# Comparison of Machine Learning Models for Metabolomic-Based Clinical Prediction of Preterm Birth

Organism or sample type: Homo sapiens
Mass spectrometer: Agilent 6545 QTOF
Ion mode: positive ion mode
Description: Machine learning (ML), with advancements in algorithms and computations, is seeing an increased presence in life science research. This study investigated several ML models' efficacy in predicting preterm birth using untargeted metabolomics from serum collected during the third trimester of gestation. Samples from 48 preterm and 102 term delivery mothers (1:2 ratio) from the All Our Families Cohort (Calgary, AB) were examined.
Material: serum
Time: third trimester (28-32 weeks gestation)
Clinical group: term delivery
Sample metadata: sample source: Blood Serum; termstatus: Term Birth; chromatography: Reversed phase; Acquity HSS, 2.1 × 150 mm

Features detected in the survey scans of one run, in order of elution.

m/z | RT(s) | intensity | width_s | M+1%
283.163 | 276 | 1.6e3 | 3 | -
255.120 | 276 | 4.0e3 | 5 | 13
481.274 | 276 | 9.3e2 | 4 | -
347.166 | 277 | 3.7e3 | 7 | 16
402.234 | 277 | 2.2e3 | 4 | 23
135.044 | 277 | 1.3e3 | 3 | -
239.070 | 277 | 6.6e3 | 4 | 9
209.078 | 277 | 6.0e3 | 5 | 12
251.146 | 277 | 2.4e3 | 2 | 29
138.062 | 277 | 1.7e3 | 5 | -
393.180 | 277 | 8.9e2 | 3 | -
58.065 | 278 | 5.9e3 | 4 | -
104.043 | 278 | 5.0e3 | 4 | -
245.086 | 278 | 1.4e3 | 4 | -
118.051 | 278 | 1.3e3 | 4 | -
239.088 | 278 | 3.8e3 | 4 | 9
193.079 | 278 | 3.7e3 | 5 | 12
345.150 | 278 | 2.5e3 | 5 | 14
83.530 | 278 | 1.3e3 | 4 | -
287.150 | 278 | 1.1e3 | 3 | -
211.143 | 278 | 1.1e3 | 4 | -
124.036 | 278 | 1.1e3 | 4 | -
311.079 | 278 | 8.9e2 | 6 | -
451.250 | 279 | 6.7e3 | 3 | 20
290.195 | 279 | 1.7e3 | 4 | -
284.139 | 279 | 3.3e3 | 3 | -
221.078 | 279 | 3.0e3 | 4 | 13
203.043 | 279 | 1.9e3 | 3 | -
144.549 | 279 | 1.8e3 | 7 | -
192.101 | 279 | 2.1e3 | 3 | -
191.067 | 280 | 1.8e3 | 4 | -
469.276 | 280 | 1.2e3 | 6 | 28
139.075 | 280 | 1.1e3 | 5 | -
195.099 | 280 | 4.8e3 | 4 | -
307.099 | 280 | 2.8e3 | 3 | -
609.307 | 280 | 2.6e3 | 3 | 27
183.062 | 281 | 7.1e3 | 3 | 7
205.044 | 281 | 2.9e3 | 3 | -
539.266 | 281 | 1.7e3 | 3 | 23
372.257 | 281 | 1.3e3 | 6 | -
672.879 | 281 | 1.2e3 | 15 | -
120.531 | 281 | 1.1e3 | 4 | -
375.197 | 281 | 9.7e2 | 5 | -
115.075 | 281 | 8.6e2 | 3 | -
199.027 | 281 | 1.4e3 | 3 | -
233.114 | 281 | 1.1e3 | 4 | -
622.355 | 281 | 8.4e2 | 19 | -
262.088 | 281 | 1.2e3 | 3 | -
350.224 | 281 | 1.1e3 | 13 | -
167.106 | 282 | 9.2e2 | 3 | -
673.379 | 282 | 9.0e2 | 17 | -
719.408 | 282 | 1.8e3 | 17 | 75
279.119 | 282 | 1.1e3 | 7 | -
261.157 | 282 | 1.1e3 | 3 | -
257.135 | 282 | 2.6e3 | 5 | -
699.440 | 282 | 1.2e3 | 8 | 43
467.263 | 282 | 1.1e3 | 3 | -
471.735 | 282 | 9.6e2 | 3 | 50
671.875 | 282 | 9.6e2 | 8 | 67
169.086 | 282 | 9.0e2 | 5 | -
103.054 | 283 | 5.8e3 | 3 | 9
386.203 | 283 | 5.8e3 | 3 | 19
269.098 | 283 | 5.0e3 | 4 | 13
143.117 | 283 | 4.6e3 | 3 | 8
728.413 | 283 | 1.7e3 | 9 | 79
250.143 | 283 | 1.6e3 | 4 | -
91.054 | 283 | 1.1e3 | 4 | -
625.300 | 283 | 9.0e2 | 3 | -
775.444 | 283 | 1.5e3 | 11 | 49
357.117 | 283 | 1.1e3 | 4 | -
211.057 | 283 | 1.1e3 | 4 | -
453.237 | 283 | 3.0e3 | 5 | 32
564.355 | 283 | 1.6e3 | 3 | 37
727.409 | 283 | 1.1e3 | 10 | 76
268.151 | 284 | 1.9e3 | 4 | -
839.982 | 284 | 1.4e3 | 11 | -
219.098 | 284 | 1.9e3 | 3 | -
861.493 | 284 | 9.9e2 | 16 | -
750.424 | 284 | 9.4e2 | 19 | 64
452.736 | 284 | 6.3e3 | 5 | -
320.463 | 284 | 2.5e3 | 3 | 45
480.191 | 284 | 2.0e3 | 3 | 49
783.946 | 284 | 1.9e3 | 10 | 72
774.942 | 284 | 1.4e3 | 10 | -
587.336 | 284 | 9.1e2 | 12 | -
461.218 | 285 | 4.8e3 | 3 | 44
238.143 | 285 | 2.6e3 | 3 | -
608.756 | 285 | 2.4e3 | 3 | 57
678.397 | 285 | 1.2e3 | 17 | -
943.411 | 285 | 1.0e3 | 3 | 53
831.478 | 285 | 9.7e2 | 15 | -
624.371 | 285 | 6.8e3 | 12 | 29
411.495 | 285 | 1.7e3 | 3 | 62
301.161 | 285 | 1.2e3 | 10 | -
616.738 | 285 | 1.1e3 | 3 | 54
782.943 | 285 | 9.9e2 | 11 | 102
279.096 | 285 | 9.8e2 | 3 | -
597.765 | 285 | 2.7e3 | 3 | 65
735.438 | 286 | 5.1e3 | 17 | 38
383.129 | 286 | 4.0e3 | 5 | 15
323.093 | 286 | 3.0e3 | 3 | -
677.397 | 286 | 2.7e3 | 13 | -
536.730 | 286 | 1.8e3 | 3 | 57
253.140 | 286 | 1.6e3 | 8 | -
343.135 | 286 | 1.5e3 | 3 | -
451.216 | 286 | 9.3e2 | 3 | -
525.739 | 286 | 6.3e3 | 3 | 53
363.477 | 286 | 3.4e3 | 3 | 49
544.712 | 286 | 2.1e3 | 3 | 60
592.344 | 286 | 1.1e3 | 6 | 46
554.250 | 286 | 5.2e3 | 3 | 53
126.091 | 286 | 3.8e3 | 4 | -
382.484 | 286 | 3.2e3 | 3 | 47
573.223 | 286 | 1.9e3 | 3 | 53
830.476 | 286 | 1.6e3 | 14 | 74
838.478 | 286 | 1.0e3 | 14 | 86
565.239 | 286 | 9.0e2 | 4 | -
495.276 | 287 | 3.6e3 | 4 | 23
251.174 | 287 | 3.2e3 | 4 | 15
834.497 | 287 | 2.3e3 | 15 | 22
682.102 | 287 | 1.0e3 | 5 | -
839.480 | 287 | 1.7e3 | 11 | -
653.333 | 287 | 1.4e3 | 3 | 33
792.198 | 287 | 1.0e3 | 4 | -
894.012 | 287 | 9.0e2 | 14 | -
255.120 | 287 | 5.2e3 | 4 | 15
355.135 | 287 | 3.7e3 | 5 | 14
895.516 | 287 | 1.3e3 | 11 | 38
414.234 | 287 | 1.1e3 | 20 | -
338.161 | 287 | 1.0e3 | 3 | -
791.798 | 287 | 9.5e2 | 5 | -
887.012 | 287 | 8.9e2 | 11 | -
685.102 | 288 | 3.3e3 | 4 | 49
405.758 | 288 | 1.3e3 | 11 | -
791.997 | 288 | 1.1e3 | 4 | -
391.192 | 288 | 2.7e3 | 6 | 20
345.150 | 288 | 2.3e3 | 4 | -
655.278 | 288 | 2.2e3 | 3 | 70
684.852 | 288 | 2.1e3 | 4 | 129
273.159 | 288 | 1.3e3 | 4 | -
449.837 | 288 | 1.2e3 | 3 | 60
583.292 | 288 | 9.8e2 | 4 | -
269.135 | 288 | 4.4e3 | 10 | 12
432.707 | 288 | 4.0e3 | 3 | 46
666.270 | 288 | 2.5e3 | 3 | 56
306.205 | 288 | 2.2e3 | 3 | -
676.669 | 288 | 2.2e3 | 3 | 111
886.512 | 288 | 1.3e3 | 13 | -
189.050 | 288 | 9.6e2 | 4 | -
158.118 | 288 | 9.2e2 | 4 | -
819.667 | 288 | 8.9e2 | 6 | -
211.142 | 288 | 8.5e2 | 3 | -
451.680 | 289 | 2.6e3 | 4 | 46
301.456 | 289 | 2.0e3 | 3 | 45
161.057 | 289 | 1.6e3 | 3 | -
886.389 | 289 | 1.4e3 | 3 | 49
127.074 | 289 | 1.2e3 | 6 | -
251.124 | 289 | 6.9e3 | 9 | 13
122.059 | 289 | 2.7e3 | 4 | -
655.734 | 289 | 2.1e3 | 6 | -
655.534 | 289 | 1.9e3 | 7 | -
215.125 | 289 | 1.9e3 | 5 | -
655.334 | 289 | 1.4e3 | 6 | -
197.078 | 289 | 2.2e3 | 4 | -
789.463 | 289 | 1.0e3 | 17 | -
894.512 | 289 | 8.7e2 | 14 | 151
271.114 | 290 | 3.5e3 | 6 | 12
165.088 | 290 | 3.3e3 | 4 | 13
950.547 | 290 | 1.4e3 | 12 | 78
655.935 | 290 | 1.4e3 | 6 | -
819.417 | 290 | 1.3e3 | 6 | -
698.404 | 290 | 9.8e2 | 14 | -
949.546 | 290 | 9.4e2 | 18 | 70
608.382 | 290 | 9.0e2 | 3 | -
613.339 | 290 | 6.3e3 | 3 | 24
318.164 | 290 | 4.3e3 | 3 | 22
475.324 | 290 | 1.9e3 | 3 | 25
257.099 | 290 | 1.9e3 | 4 | -
191.067 | 290 | 1.4e3 | 4 | -
819.165 | 290 | 1.3e3 | 6 | -
941.544 | 290 | 1.2e3 | 13 | 94
580.345 | 290 | 1.2e3 | 8 | 47
213.043 | 290 | 1.0e3 | 3 | -
886.010 | 290 | 9.7e2 | 12 | -
203.065 | 290 | 8.8e2 | 7 | -
95.085 | 290 | 1.8e3 | 5 | -
219.060 | 290 | 1.0e3 | 3 | -
127.538 | 290 | 9.2e2 | 2 | -
123.080 | 291 | 2.0e3 | 4 | -
416.284 | 291 | 1.2e3 | 6 | -
109.101 | 291 | 8.5e2 | 8 | -
247.054 | 291 | 2.6e3 | 5 | -
224.125 | 291 | 2.0e3 | 3 | -
538.808 | 291 | 1.6e3 | 15 | -
172.133 | 291 | 1.3e3 | 7 | -
151.075 | 291 | 1.1e3 | 3 | -
942.546 | 291 | 9.9e2 | 18 | -
455.260 | 291 | 9.5e2 | 4 | -
141.536 | 291 | 9.2e2 | 5 | -
184.133 | 291 | 9.1e2 | 3 | -
297.179 | 291 | 2.6e3 | 4 | 16
957.571 | 291 | 2.5e3 | 17 | 48
157.085 | 291 | 2.1e3 | 5 | -
201.111 | 291 | 2.0e3 | 5 | -
137.060 | 291 | 1.7e3 | 4 | -
97.065 | 291 | 1.4e3 | 4 | -
355.209 | 292 | 1.5e3 | 3 | -
461.292 | 292 | 1.0e3 | 13 | 63
483.274 | 292 | 1.4e3 | 11 | 51
317.156 | 292 | 2.8e3 | 10 | -
788.465 | 292 | 1.7e3 | 16 | -
231.122 | 292 | 1.1e3 | 6 | -
212.126 | 292 | 9.1e2 | 9 | -
252.123 | 292 | 9.1e2 | 4 | -
457.231 | 292 | 8.8e2 | 6 | -
271.060 | 293 | 5.3e3 | 3 | 11
846.505 | 293 | 3.4e3 | 19 | 44
372.224 | 293 | 1.7e3 | 4 | 20
229.104 | 293 | 6.6e3 | 6 | 10
594.343 | 293 | 1.8e3 | 16 | -
360.174 | 293 | 1.4e3 | 4 | 43
227.088 | 294 | 1.3e3 | 10 | -
899.532 | 294 | 1.1e3 | 15 | -
527.817 | 294 | 8.8e2 | 12 | -
539.306 | 294 | 2.9e3 | 5 | 19
315.135 | 294 | 1.6e3 | 4 | -
309.129 | 294 | 1.0e3 | 4 | -
182.087 | 295 | 1.7e3 | 8 | -
483.288 | 295 | 1.4e3 | 3 | -
182.190 | 295 | 1.3e3 | 3 | -
254.138 | 295 | 1.0e3 | 8 | -
268.151 | 295 | 4.1e3 | 4 | 20
217.154 | 295 | 2.2e3 | 4 | -
244.123 | 295 | 1.0e3 | 9 | -
703.412 | 295 | 9.7e2 | 12 | -
297.093 | 296 | 1.4e3 | 3 | -
486.189 | 296 | 1.3e3 | 3 | 48
971.371 | 296 | 9.6e2 | 3 | 52
340.177 | 296 | 4.9e3 | 3 | 28
383.195 | 296 | 4.6e3 | 3 | 19
649.876 | 296 | 1.7e3 | 15 | 40
337.699 | 296 | 8.8e2 | 3 | -
199.094 | 296 | 3.7e3 | 3 | -
657.366 | 296 | 2.7e3 | 3 | 35
327.140 | 296 | 2.4e3 | 11 | -
387.161 | 297 | 1.6e3 | 4 | -
594.844 | 297 | 1.2e3 | 14 | -
345.187 | 297 | 1.2e3 | 8 | -
572.359 | 297 | 8.6e2 | 17 | -
435.218 | 297 | 2.0e3 | 6 | -
255.120 | 297 | 4.8e3 | 10 | -
140.094 | 297 | 3.4e3 | 3 | -
169.086 | 297 | 1.6e3 | 4 | -
136.075 | 297 | 1.2e3 | 3 | -
132.080 | 297 | 1.2e3 | 4 | -
159.092 | 297 | 9.1e2 | 4 | -
238.143 | 297 | 8.7e2 | 3 | -
279.181 | 298 | 4.7e3 | 3 | 15
191.115 | 298 | 2.0e3 | 3 | -
178.086 | 298 | 1.7e3 | 4 | -
109.064 | 298 | 1.6e3 | 5 | -
183.101 | 298 | 1.6e3 | 4 | -
121.088 | 298 | 8.5e2 | 4 | -
263.124 | 298 | 1.5e3 | 5 | -
460.309 | 298 | 8.6e2 | 6 | -
742.301 | 299 | 8.8e2 | 3 | 51
213.146 | 299 | 9.2e2 | 3 | -
650.380 | 299 | 1.5e3 | 15 | -
382.187 | 299 | 1.4e3 | 3 | 31
147.043 | 299 | 8.5e2 | 4 | -
179.064 | 300 | 3.8e3 | 4 | 12
337.109 | 300 | 1.7e3 | 3 | -
281.098 | 300 | 2.9e3 | 7 | -
705.412 | 300 | 1.9e3 | 16 | 84
196.094 | 300 | 1.8e3 | 5 | -
760.945 | 300 | 1.7e3 | 13 | 102
207.098 | 300 | 3.7e3 | 5 | -
231.122 | 300 | 3.3e3 | 3 | -
347.166 | 301 | 9.8e2 | 3 | -
164.557 | 301 | 1.6e3 | 4 | -
583.330 | 301 | 1.2e3 | 3 | 30
175.073 | 301 | 1.2e3 | 5 | -
816.480 | 301 | 2.1e3 | 13 | 93
701.392 | 301 | 1.4e3 | 3 | 46
372.224 | 301 | 1.1e3 | 3 | -
362.189 | 302 | 4.4e3 | 3 | 32
359.712 | 302 | 1.0e3 | 3 | -
501.258 | 302 | 8.7e2 | 7 | 58
873.014 | 302 | 9.2e2 | 13 | -
221.078 | 302 | 9.0e2 | 9 | -
111.080 | 303 | 3.5e3 | 4 | -
153.090 | 303 | 1.7e3 | 10 | -
279.119 | 303 | 1.7e3 | 4 | 18
928.048 | 303 | 1.5e3 | 13 | 34
239.089 | 303 | 5.4e3 | 7 | -
235.093 | 303 | 4.9e3 | 4 | 11
114.091 | 303 | 1.4e3 | 4 | -
361.182 | 303 | 3.5e3 | 8 | -
181.084 | 303 | 3.1e3 | 3 | -
210.110 | 303 | 2.1e3 | 3 | -
257.098 | 303 | 9.9e2 | 4 | -
392.232 | 304 | 3.2e3 | 7 | -
386.273 | 304 | 1.1e3 | 8 | -
172.075 | 304 | 9.2e2 | 3 | -
872.012 | 304 | 1.6e3 | 13 | 109
927.547 | 304 | 1.6e3 | 14 | 65
404.200 | 304 | 1.1e3 | 3 | 45
219.099 | 304 | 9.6e2 | 4 | -
523.270 | 304 | 9.6e2 | 12 | 69
199.094 | 305 | 4.2e3 | 3 | 8
401.177 | 305 | 2.4e3 | 4 | 18
983.080 | 305 | 1.2e3 | 12 | 145
201.111 | 305 | 9.7e2 | 5 | -
188.070 | 305 | 8.4e2 | 3 | -
221.114 | 305 | 4.0e3 | 4 | 15
479.244 | 305 | 1.3e3 | 7 | 24
263.086 | 305 | 1.3e3 | 3 | -
149.551 | 305 | 1.2e3 | 4 | -
257.171 | 305 | 1.2e3 | 3 | -
124.557 | 306 | 3.1e3 | 6 | -
244.108 | 306 | 1.0e3 | 4 | -
509.292 | 306 | 5.9e3 | 5 | 21
212.059 | 306 | 2.7e3 | 6 | -
177.088 | 306 | 2.7e3 | 3 | 15
104.043 | 306 | 2.1e3 | 6 | -
317.156 | 306 | 1.7e3 | 4 | -
281.173 | 306 | 1.7e3 | 3 | 19
279.083 | 306 | 1.3e3 | 3 | -
145.070 | 306 | 4.1e3 | 7 | -
389.213 | 306 | 9.0e2 | 7 | -
335.137 | 307 | 6.2e3 | 5 | -
384.203 | 307 | 3.1e3 | 3 | 32
189.088 | 307 | 5.5e3 | 3 | 10
167.593 | 307 | 9.0e2 | 5 | -
259.151 | 307 | 8.4e2 | 4 | -
207.062 | 308 | 2.8e3 | 4 | 20
213.146 | 308 | 1.1e3 | 3 | -
287.145 | 308 | 4.8e3 | 12 | -
228.120 | 309 | 1.3e3 | 3 | -
353.104 | 309 | 1.1e3 | 3 | -
545.284 | 309 | 1.0e3 | 6 | 48
483.292 | 309 | 8.8e2 | 4 | -
663.266 | 309 | 9.7e2 | 3 | 74
167.070 | 310 | 1.2e3 | 3 | -
232.985 | 310 | 1.5e3 | 7 | -
157.133 | 311 | 5.7e3 | 3 | 9
269.099 | 311 | 2.3e3 | 3 | 13
297.179 | 311 | 1.2e3 | 3 | -
247.093 | 311 | 1.1e3 | 12 | -
406.215 | 311 | 3.2e3 | 3 | 35
567.297 | 312 | 1.0e3 | 7 | 62
240.120 | 312 | 4.4e3 | 4 | -
164.104 | 312 | 3.5e3 | 4 | -
436.258 | 312 | 2.7e3 | 7 | -
131.085 | 312 | 1.3e3 | 3 | -
232.190 | 312 | 1.1e3 | 4 | -
187.084 | 312 | 1.9e3 | 3 | 18
553.318 | 313 | 3.8e3 | 5 | 22
267.155 | 313 | 3.3e3 | 4 | 14
224.125 | 313 | 2.3e3 | 3 | -
165.102 | 313 | 1.8e3 | 4 | -
405.208 | 313 | 2.8e3 | 8 | -
253.104 | 313 | 2.5e3 | 13 | -
222.110 | 313 | 9.7e2 | 4 | -
150.090 | 313 | 2.2e3 | 13 | -
263.124 | 313 | 1.5e3 | 4 | -
430.299 | 313 | 1.3e3 | 7 | -
135.044 | 314 | 1.1e3 | 4 | -
249.132 | 314 | 8.4e2 | 3 | -
167.106 | 314 | 2.0e3 | 4 | -
194.117 | 314 | 1.8e3 | 4 | -
272.200 | 314 | 1.2e3 | 3 | -
291.111 | 315 | 3.5e3 | 11 | -
208.130 | 315 | 1.9e3 | 5 | -
312.142 | 315 | 1.6e3 | 4 | -
217.106 | 315 | 5.7e3 | 4 | 9
240.149 | 315 | 3.0e3 | 3 | -
316.172 | 315 | 1.6e3 | 6 | -
173.080 | 315 | 1.6e3 | 4 | -
455.187 | 315 | 9.2e2 | 3 | -
255.120 | 315 | 6.2e3 | 7 | 14
670.993 | 315 | 1.7e3 | 4 | 109
148.544 | 315 | 9.1e2 | 3 | -
720.766 | 316 | 4.3e3 | 4 | 59
324.169 | 316 | 3.4e3 | 4 | -
207.158 | 316 | 3.2e3 | 11 | 12
318.195 | 316 | 1.6e3 | 10 | -
589.309 | 316 | 9.6e2 | 6 | 54
709.775 | 316 | 5.4e3 | 4 | 67
243.119 | 316 | 5.3e3 | 4 | 11
717.757 | 316 | 4.5e3 | 4 | 71
428.229 | 316 | 2.1e3 | 3 | 39
698.784 | 316 | 4.5e3 | 4 | 69
283.114 | 316 | 3.0e3 | 5 | 13
130.123 | 316 | 2.6e3 | 4 | -
389.179 | 317 | 2.3e3 | 6 | -
123.057 | 317 | 2.2e3 | 10 | -
218.165 | 317 | 1.3e3 | 4 | -
297.130 | 317 | 7.1e3 | 4 | 11
321.130 | 318 | 3.5e3 | 7 | 18
